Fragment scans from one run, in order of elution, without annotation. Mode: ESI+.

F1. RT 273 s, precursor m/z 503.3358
503.3296 999
252.2312 290
227.1253 225
253.2311 156
280.2235 140
501.2794 122
501.3299 112
197.1012 94
299.1476 94
216.1437 84
173.0995 81
175.1301 78
281.2317 78
250.9291 75
331.2180 75
91.0510 72
245.1370 72
281.1865 72
125.1148 69
153.0893 69
246.1368 69
298.2349 69
303.1980 69
171.1147 66
184.0739 66
210.1067 66
253.1432 66
261.2112 66
309.2026 66
374.2626 66
141.0927 62
348.1753 62
429.2889 62
442.1956 62
152.1406 59
206.1013 59

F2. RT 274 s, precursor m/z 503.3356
298.2364 999
503.3282 622
299.2399 180
261.1049 115
252.2287 101
226.2146 96
501.2761 87
119.0872 84
149.0530 73
291.1547 73
300.2416 73
391.1255 73
102.0670 68
191.1043 68
351.1790 68
153.0885 65
192.9447 65
209.1480 65
243.1420 65
298.1953 65
417.2754 65
500.1790 65
98.0578 62
111.0772 62
328.2537 62
469.2468 62
485.2613 62
125.0969 59
135.0401 59
189.0923 59
198.1463 59
205.1211 59
245.1582 59
255.1573 59
339.1819 59
411.6573 59

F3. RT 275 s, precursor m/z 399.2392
287.0509 999
399.2405 911
227.1250 900
365.2308 856
373.0876 790
330.0731 680
326.0806 571
357.0545 516
165.0530 472
343.0715 439
302.0699 417
315.0422 417
282.0544 406
314.0394 406
324.0883 373
175.1067 362
329.0688 362
259.0565 351
283.0585 351
284.0656 329
299.0558 329
270.2526 296
255.0237 285
268.0705 285
317.1021 274
355.1053 274
379.2478 274
394.0994 274
133.0993 263
212.1429 263
228.0773 263
296.2037 263
372.0804 263
188.0437 252
214.0597 252
251.0736 252

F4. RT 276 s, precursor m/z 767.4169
365.2762 999
240.2310 331
366.2747 256
365.1330 199
343.2908 196
241.2344 121
301.2793 104
141.0674 98
307.2733 98
518.5664 92
262.2120 89
340.2372 89
323.2604 83
426.1098 81
425.1203 78
765.3969 78
110.0320 75
519.2593 75
107.0452 69
191.0960 69
209.1479 69
259.1264 69
365.2058 69
605.5205 69
629.3561 69
234.1464 66
445.2566 66
465.2525 66
524.8013 66
692.4352 66
147.0872 63
199.1214 63
223.0937 63
399.2115 63
497.0579 63
627.3925 63

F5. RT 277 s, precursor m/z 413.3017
413.2964 999
341.2845 115
169.0936 97
211.1323 94
298.1989 84
127.0772 81
150.0243 81
342.2863 81
121.0410 78
213.1144 78
256.1556 78
290.1041 78
296.8272 75
229.1327 72
254.1169 72
325.6583 72
331.0695 72
98.0874 69
139.1230 69
197.1304 69
285.1341 69
359.2691 69
183.0664 66
221.1501 66
226.1182 62
273.1369 62
283.1167 62
378.2269 62
119.0848 59
124.0540 59
147.0777 59
149.0906 59
151.0732 59
155.1074 59
163.0356 59
219.0794 59

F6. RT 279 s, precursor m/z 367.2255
365.1346 999
367.2202 490
349.2090 370
121.0379 177
155.0974 117
365.1856 113
123.0462 90
139.0525 90
303.8453 90
93.0457 83
221.1482 83
334.0241 83
105.0348 79
181.0409 79
293.2106 79
137.1320 75
165.0654 75
177.0373 75
317.1621 75
347.1998 75
149.0905 72
151.1048 72
157.0795 72
209.1191 72
225.1116 72
237.1067 72
288.1397 72
313.2146 72
348.2553 72
350.2155 57
351.2205 57
329.2444 53
365.2663 53

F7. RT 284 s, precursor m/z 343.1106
343.1155 999
163.0748 311
153.0157 195
240.2294 195
105.0297 119
313.0710 108
241.2300 100
285.0735 87
294.0543 87
256.0677 84
279.1960 84
281.0779 79
116.0152 76
122.0303 69
106.0376 66
153.1229 66
324.1422 66
297.0748 63
91.0547 61
209.1651 61
117.0265 58
180.0872 58
181.0134 58
237.1832 58
295.0518 58
295.1851 58
307.1898 58
312.0581 58
166.0934 55
182.0374 55
246.1927 55
249.1338 55
257.0758 55
275.1051 55
326.0682 55
94.0421 53

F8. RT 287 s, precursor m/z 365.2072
365.2039 999
347.1978 830
159.1172 366
168.0183 366
183.0960 338
105.0369 324
109.0603 310
134.0370 310
187.1155 310
198.0988 310
309.2026 310
119.0913 295
164.0221 295
164.0552 295
303.1841 295
328.2323 295
349.0995 295
349.2147 295
121.0061 281
171.0990 281
105.0695 267
243.2072 267
311.1459 267
345.1546 267
350.0697 267
363.2198 225
348.1992 211
363.1709 197

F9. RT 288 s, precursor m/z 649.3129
649.3055 999
155.0710 219
337.1010 125
283.1569 122
111.0424 119
171.1407 119
496.2874 112
647.3707 112
646.4100 97
310.1963 91
447.7651 87
571.8588 87
102.0650 84
327.2138 84
124.0806 81
370.6711 81
631.4183 81
123.0805 78
177.1181 78
217.1094 78
404.2404 78
646.3348 78
426.5087 75
563.0026 75
596.9995 75
131.0819 72
141.0691 72
205.0795 72
287.1607 72
125.0926 69
155.0951 69
193.1151 69
338.1020 69
344.1322 69
441.2470 69
471.2891 69

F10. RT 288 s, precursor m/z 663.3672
649.3075 999
155.0688 554
111.0427 272
650.3107 252
217.1027 223
173.0798 179
227.1317 176
457.2425 129
467.2244 114
137.0600 103
475.2509 103
125.0548 100
661.3731 100
197.1235 85
645.3413 85
415.2336 79
156.0995 76
295.1922 76
491.6566 76
171.0990 73
373.1902 73
476.2603 73
517.7161 73
593.0663 73
657.7405 73
127.0781 70
265.1655 70
286.1859 70
387.2428 70
489.7804 70
640.0153 70
185.1013 67
201.0931 67
650.0535 67
133.0844 64
146.0932 64

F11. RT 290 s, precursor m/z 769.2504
335.2176 999
455.1296 667
337.1014 606
338.1064 385
336.2191 377
337.2222 130
456.1396 113
334.2310 86
433.1581 82
425.0846 80
133.0583 74
337.1875 68
333.2015 58
465.2660 56
607.3278 56
242.1234 54
426.0924 54
133.0881 52
229.1238 52
769.2535 52
107.0865 51
277.1736 51
614.3447 49
691.4163 49
97.0642 47
290.1584 47
327.1896 47
417.0768 47
521.3370 47
569.8258 47
590.7881 47
97.0975 45
173.1519 45
239.1380 45
249.7998 45
339.1148 45

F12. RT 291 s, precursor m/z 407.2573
389.2454 999
121.0374 495
390.2433 324
177.1247 295
144.1031 209
205.1193 209
223.1265 209
352.2418 209
147.0560 200
218.0330 200
307.1433 200
177.0586 190
227.0549 190
307.1956 190
93.0414 181
139.0526 181
193.1243 181
217.1151 181
289.1668 181
122.0392 162
405.1227 162
371.1927 152

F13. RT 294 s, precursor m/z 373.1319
373.1264 999
355.2187 118
296.0663 115
285.0380 109
240.2355 107
268.0655 107
227.1347 89
112.0833 83
356.2834 83
358.1062 83
303.1825 72
344.0770 72
371.2762 72
95.0475 69
135.0818 69
149.1246 69
371.1944 69
211.0732 66
303.2361 66
105.0329 63
137.0577 63
266.0566 63
269.0680 63
300.0569 63
307.1923 63
329.0361 63
329.1407 63
195.0356 60
199.1076 60
201.1298 60
212.0420 60
262.2276 60
299.2402 60
319.2253 60
327.0808 60
190.1218 58

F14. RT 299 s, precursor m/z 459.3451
459.3407 999
280.2648 418
326.2640 316
160.0941 139
399.3190 129
369.1281 102
308.2557 99
165.1264 95
327.2724 95
98.0587 85
147.0583 82
233.1285 82
323.1884 78
425.2422 78
187.1181 75
208.1544 75
329.1782 75
96.9741 71
399.2475 71
444.2798 71
116.0602 68
134.0761 68
141.1092 68
436.0834 68
99.0684 65
109.0665 65
128.1147 65
241.1034 65
410.1582 65
456.2440 65
409.2238 51

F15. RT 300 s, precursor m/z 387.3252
254.2444 999
187.1075 561
298.2727 453
326.2665 316
205.1134 230
385.3421 230
255.2531 216
370.2087 194
186.1050 172
299.2721 172
327.0696 172
350.3113 172
384.4229 165
129.0886 158
155.0949 158
339.6910 158
125.0947 151
134.0761 151
213.0533 151
230.0785 151
235.1332 151
177.1087 144
149.0881 137
211.0615 137
327.3049 137
367.0978 137
377.2181 137
359.2771 115
328.3005 108

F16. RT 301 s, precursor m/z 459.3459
326.2669 999
459.3432 574
298.2740 146
254.2444 93
327.2722 89
283.1621 57
142.1620 55
443.2619 51
403.3256 49
208.1514 47
212.1286 45
213.1694 45
240.1965 45
255.1585 45
133.0995 44
244.1816 44
373.1515 44
95.0842 42
434.1175 42
119.0825 40
170.0732 40
192.0206 40
266.1828 40
298.1781 40
310.1995 40
371.2442 40
373.1131 40
121.1022 38
241.1403 38
317.1502 38
330.1764 38
423.2768 38
328.2749 36
457.2069 36
299.2791 34
425.2538 26

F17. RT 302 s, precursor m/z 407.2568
407.2538 999
389.2429 368
121.0376 217
405.2218 112
390.2429 80
139.0494 69
149.0663 64
93.0423 62
235.1943 62
99.0843 57
278.7115 55
345.1915 55
244.1849 53
275.1614 53
149.0930 50
274.1400 50
134.0578 48
157.1245 48
161.0944 48
233.1195 48
236.1222 48
373.1786 48
109.9799 46
181.0839 46
288.2041 46
371.2799 46
121.0957 43
160.1193 43
197.0453 43
245.1054 43
251.2094 43
263.0773 43
313.1903 43
337.0989 37

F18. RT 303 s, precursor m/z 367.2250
365.1346 999
348.2522 449
349.2525 170
165.0636 118
147.0544 108
98.0854 87
145.0928 77
229.1960 77
192.1503 71
352.1635 71
108.0763 68
146.0475 68
236.1038 65
281.1431 65
283.1736 65
365.2266 65
139.1230 62
149.1367 62
155.0629 62
179.1388 62
237.1467 62
267.0595 62
297.1801 62
157.0872 59
243.0988 59
297.2041 59
301.1692 59
137.1334 43
349.1911 43

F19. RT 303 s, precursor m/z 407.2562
407.2514 999
389.2434 269
121.0370 141
405.2309 94
105.0655 80
179.1069 63
217.1387 51
339.1603 51
204.0104 45
239.1472 43
297.1734 43
265.1850 42
95.0863 40
111.0774 38
137.0997 38
210.9664 38
388.2383 38
149.0567 36
257.0443 36
294.9191 36
329.2166 36
379.1789 36
382.6984 36
140.0509 34
199.1665 34
262.1761 34
305.1884 34
351.2837 34
331.1781 33
390.2412 33
391.2087 29
341.2406 25
233.1068 23

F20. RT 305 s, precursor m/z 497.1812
497.1764 999
479.2847 154
189.1253 143
143.1017 139
461.2906 139
357.2260 110
448.2029 106
477.3339 106
478.3248 102
105.0727 99
314.2152 95
206.0145 91
385.2502 91
433.3231 91
495.3613 91
194.1176 88
251.1623 88
332.2102 88
224.1316 84
277.2200 84
317.1648 84
134.0901 80
307.1819 80
467.1936 80
495.2427 80
227.1271 77
249.1404 77
260.0782 77
292.1974 77
355.1810 77
367.2381 77
445.2892 77
135.1142 73
177.1063 73
289.1783 73
337.1778 73

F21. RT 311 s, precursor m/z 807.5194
393.3056 999
394.3114 371
437.1897 268
268.2617 184
269.2693 154
335.3044 119
133.0871 81
393.2269 81
179.0322 76
300.3105 76
432.2408 73
416.2120 68
119.0847 65
123.0793 65
371.3295 65
178.1209 62
276.2308 62
438.2283 62
697.4512 62
107.0514 60
107.0823 60
245.1644 60
390.2311 60
395.3102 60
418.2303 60
761.0475 60
289.1734 57
328.1745 57
390.7913 57
412.2465 57
415.2212 57
433.2398 57
515.6685 57
541.9877 57
714.3862 57
121.0629 54

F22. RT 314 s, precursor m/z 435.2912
119.0838 999
121.0383 818
417.2738 771
416.2148 466
122.0391 381
415.2099 371
120.0870 323
123.0793 323
418.2685 314
281.1395 304
415.2553 295
135.0811 266
345.1507 266
325.3030 238
272.1584 228
348.2306 228
107.0782 219
225.1415 219
277.1634 219
105.0675 200
353.1750 200
380.2090 200
91.0509 190
93.0672 190
225.0192 190
269.0743 190
337.1783 190
382.2780 190
394.1341 190
417.2266 190
121.1022 181
136.0772 181
139.0432 181
309.6850 181
347.1815 181
433.2906 171

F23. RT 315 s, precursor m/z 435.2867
435.2816 999
417.2721 272
121.0393 165
107.0812 90
141.1281 84
119.0855 82
323.1551 80
120.0848 71
415.2091 69
401.2481 67
147.0680 65
133.1041 57
191.0796 57
139.1159 54
225.1415 54
311.2229 54
136.0845 52
432.2845 52
146.0691 50
145.0928 48
281.1322 48
433.2028 48
129.0661 46
160.0764 46
160.1267 46
164.0831 46
209.1250 46
243.1110 46
265.1653 46
332.2534 46
433.1446 46
108.0866 44
245.1333 44
339.1856 44
433.2549 44
296.0945 42

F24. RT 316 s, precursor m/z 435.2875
435.2836 999
121.0367 347
417.2733 340
281.1330 119
119.0853 106
433.2499 90
295.1067 84
320.2026 80
219.0882 77
280.1138 77
392.1879 77
147.1162 74
365.2934 74
269.0091 71
328.1313 71
337.4012 71
420.2332 71
117.0670 67
135.0771 67
245.0430 67
255.1605 67
399.2912 67
419.2679 67
433.2927 67
111.0437 64
133.0697 64
183.1013 64
221.1530 64
279.1929 64
333.1963 64
433.1975 64
107.0473 61
299.1678 61
411.2340 61
375.1122 55
418.2670 55

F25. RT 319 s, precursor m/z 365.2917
363.2120 999
243.0968 533
247.1608 533
107.0824 488
152.0131 488
181.1214 488
211.0329 488
245.1304 488
284.0912 488
345.2545 488
363.1790 466
155.1026 444
177.1672 444
181.1643 444
249.9633 444
119.0957 422
151.0709 422
212.1347 422
275.1995 422
323.0804 422
348.2556 422
363.2485 422
173.1532 400
321.2452 333

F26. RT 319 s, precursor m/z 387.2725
387.2686 999
367.2391 96
385.2223 96
133.0995 77
185.1181 77
227.1927 77
251.2441 77
97.9909 73
280.1738 73
311.1073 73
132.0900 70
141.1163 70
283.9302 70
295.2229 70
301.2106 70
315.1638 70
347.2047 70
97.0994 67
111.0165 67
177.1293 67
293.2070 67
348.1270 67
134.0301 64
219.0206 64
381.1751 64
385.1758 64
385.6911 64
107.0824 61
141.0880 61
177.0851 61
177.1671 61
186.0753 61
198.0289 61
217.0566 61
219.1412 61
294.2296 61

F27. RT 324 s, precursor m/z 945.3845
631.2601 999
632.2629 353
633.2640 186
649.2695 178
149.0573 167
249.0431 129
371.0782 92
650.2646 79
267.0535 59
527.2287 59
160.9901 53
197.0106 50
327.0515 50
337.1082 50
285.0632 46
323.1599 46
105.0325 44
389.0869 42
672.2800 41
309.0450 40
389.1841 39
150.0601 37
215.0184 36
223.0264 36
435.0422 35
509.2238 35
371.1753 34
328.0607 33
335.1541 33
345.0642 33
390.1002 33
665.2882 33
179.0016 32
353.1667 30
121.1001 28
245.0805 28

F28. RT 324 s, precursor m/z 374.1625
149.0589 999
105.0329 315
150.0619 101
151.0625 46
106.0357 44
371.3313 38
255.2285 37
316.1281 37
141.0833 35
268.2638 35
356.2007 35
95.0824 32
264.1790 32
357.2710 32
147.0801 31
271.1559 31
357.2334 31
372.2876 31
142.9408 29
257.1813 29
358.1659 29
372.1655 29
339.2540 26
269.2669 24

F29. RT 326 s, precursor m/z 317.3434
149.0587 999
105.0330 267
150.0630 68
106.0361 45
219.1703 25
115.1112 21
239.1808 21
183.0394 20
205.1648 20
229.0845 20

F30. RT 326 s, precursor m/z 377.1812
149.0585 999
105.0334 277
150.0628 112
295.2262 67
223.1698 47
255.2399 45
157.0995 40
125.0903 39
149.1311 39
175.0668 39
243.2134 39
337.1237 37
342.2757 37
106.0315 35
374.3311 35
151.1000 34
173.1256 34
193.1602 34
203.1365 34
235.0205 34
241.1929 34
257.0696 34
263.1748 34
299.1471 34
105.0695 32
120.0892 32
131.0841 32
141.0029 32
231.2139 32
249.1483 32
299.1747 32
323.2340 32
354.1728 28
353.1662 25

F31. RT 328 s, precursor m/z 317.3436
149.0584 999
105.0314 414
150.0595 226
245.2268 134
165.1244 124
263.2377 121
249.0857 105
281.2483 95
223.2364 89
254.2500 86
153.1206 83
193.1618 80
135.1146 76
155.1086 76
106.0828 73
141.0903 73
173.1152 73
159.0568 70
99.0803 67
141.1223 67
155.1421 67
203.1819 67
220.2020 67
97.0975 64
107.0844 64
119.0956 64
123.1191 64
134.0693 64
141.1683 64
172.1174 64
243.1328 64
264.2080 64
280.2337 64
106.0377 60
143.1452 60
147.1273 60

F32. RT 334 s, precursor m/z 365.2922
341.1302 999
348.2492 984
133.0846 805
359.1285 745
209.1179 612
305.1070 552
345.2540 552
177.1127 537
257.0822 447
210.1266 417
154.9340 403
347.2036 388
191.1373 373
109.1017 358
157.1045 358
239.1480 358
349.2610 358
195.1131 343
277.2329 343
123.0793 328
134.0899 328
149.1342 328
123.0374 313
158.0753 313
158.1103 313
210.1065 313
216.1727 313
240.1534 313
327.2647 313
327.6667 313
105.0633 298
114.0556 298
139.1135 298
183.0636 298
226.1479 298
243.0923 298

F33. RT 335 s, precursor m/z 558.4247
558.4174 999
541.3936 628
542.3934 363
259.2271 219
133.0845 157
117.0895 135
543.3931 127
283.1768 122
309.1920 122
177.1101 119
175.0958 106
415.2507 106
216.2043 100
260.2266 95
125.0955 87
354.3031 87
416.2542 87
371.2046 81
205.1477 79
523.3633 79
368.1757 70
204.0841 68
343.2185 68
543.3095 68
120.0892 65
169.0817 65
269.2016 65
199.1411 62
221.1435 62
229.9279 62
400.2015 62
549.2092 62
159.1195 60
167.1561 60
187.1127 60
301.9044 60

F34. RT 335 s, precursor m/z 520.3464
520.3481 999
184.0714 526
183.0996 133
505.3567 123
125.0041 119
338.2088 112
158.0729 105
263.2392 101
517.3104 97
368.1718 94
507.5045 90
109.0997 87
193.0856 87
255.1955 87
499.0149 87
201.1212 83
279.1896 83
422.3676 83
500.3701 83
104.1058 79
138.9682 79
171.1042 79
321.1711 79
405.2727 79
487.3420 79
517.2697 79
113.0937 76
116.0624 76
211.1590 76
276.2045 76
345.2431 76
407.0116 76
121.0629 72
143.1013 72
161.1372 72
185.0747 72

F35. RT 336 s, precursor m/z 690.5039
690.4981 999
673.4741 217
674.4744 67
184.0710 65
688.4673 60
259.2247 58
215.1963 54
249.1370 47
119.0891 44
210.1238 44
251.1494 44
397.7313 44
463.2521 44
688.4089 44
131.0852 42
159.0818 42
225.1475 42
115.0515 40
117.0841 40
133.0836 40
146.0907 40
169.1127 40
234.1282 40
672.4399 40
109.1026 39
167.0480 39
189.1142 39
277.1403 39
326.1606 39
451.2888 39
454.3645 39
91.0528 37
260.1484 37
260.2318 37
269.1428 37
297.2451 37

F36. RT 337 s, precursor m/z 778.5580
778.5525 999
761.5166 244
762.5316 194
259.2273 104
415.2460 73
280.1671 62
664.7136 60
726.7412 60
129.0729 54
100.0464 52
227.1262 50
434.7434 50
594.2771 50
335.2172 48
137.1298 46
198.0960 46
209.1135 46
261.1885 46
482.2589 46
613.3345 46
147.0825 44
207.1144 44
215.1888 44
225.0819 44
243.0150 44
255.0208 44
285.1542 44
306.0780 44
363.2406 44
145.0186 42
188.0740 42
215.2110 42
310.1856 42
479.2640 42
509.3045 42
723.4273 42

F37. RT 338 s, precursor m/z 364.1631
364.1584 999
323.1557 107
147.0779 103
149.0996 100
348.2425 96
135.1143 92
250.0892 92
145.1002 89
93.0693 85
248.1813 85
346.2049 85
135.0797 81
325.1603 81
133.0929 77
188.1152 77
216.0826 77
283.2041 77
348.1646 77
134.0672 74
173.0788 74
229.0067 74
108.0868 70
128.0587 70
164.0842 70
310.2457 70
243.0967 66
347.2578 63
327.2627 55
266.1808 52

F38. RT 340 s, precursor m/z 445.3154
445.3145 999
173.1231 127
318.9221 120
229.1166 106
434.2463 106
184.0712 100
230.1270 96
443.2700 96
239.1236 82
440.2287 82
107.0844 79
158.9591 79
183.1391 79
220.9816 79
443.3326 79
95.0824 76
119.0805 76
147.1042 76
171.1355 76
405.1248 76
225.1238 72
229.1870 72
371.2379 72
374.2164 72
94.0750 69
265.1914 69
309.1852 69
347.2892 69
363.2408 69
409.2208 69
420.1822 69
182.1557 65
217.2002 65
218.1182 65
237.1406 65
278.1575 65

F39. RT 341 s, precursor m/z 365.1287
365.1336 999
363.1504 124
257.1463 92
323.1518 82
341.2357 72
133.1019 69
335.1992 69
215.1394 65
227.0549 65
141.1116 62
153.0899 62
265.1007 62
308.2245 62
209.1161 59
348.2499 49

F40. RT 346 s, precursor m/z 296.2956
296.2924 999
257.2450 308
279.2362 82
127.1467 76
123.0794 73
119.0826 64
204.1098 64
237.2172 64
293.0373 64
109.0666 61
119.0176 61
137.1275 61
261.0955 61
280.2271 61
294.1990 61
111.0501 58
189.1690 58
207.2118 58
209.1107 58
235.2066 58
279.1964 58
277.2091 46
275.2562 43

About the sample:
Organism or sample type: Homo sapiens
Mass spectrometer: maXis
Study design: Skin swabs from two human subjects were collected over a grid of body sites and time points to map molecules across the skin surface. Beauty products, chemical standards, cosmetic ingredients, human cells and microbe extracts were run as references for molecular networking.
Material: skin swab
Title: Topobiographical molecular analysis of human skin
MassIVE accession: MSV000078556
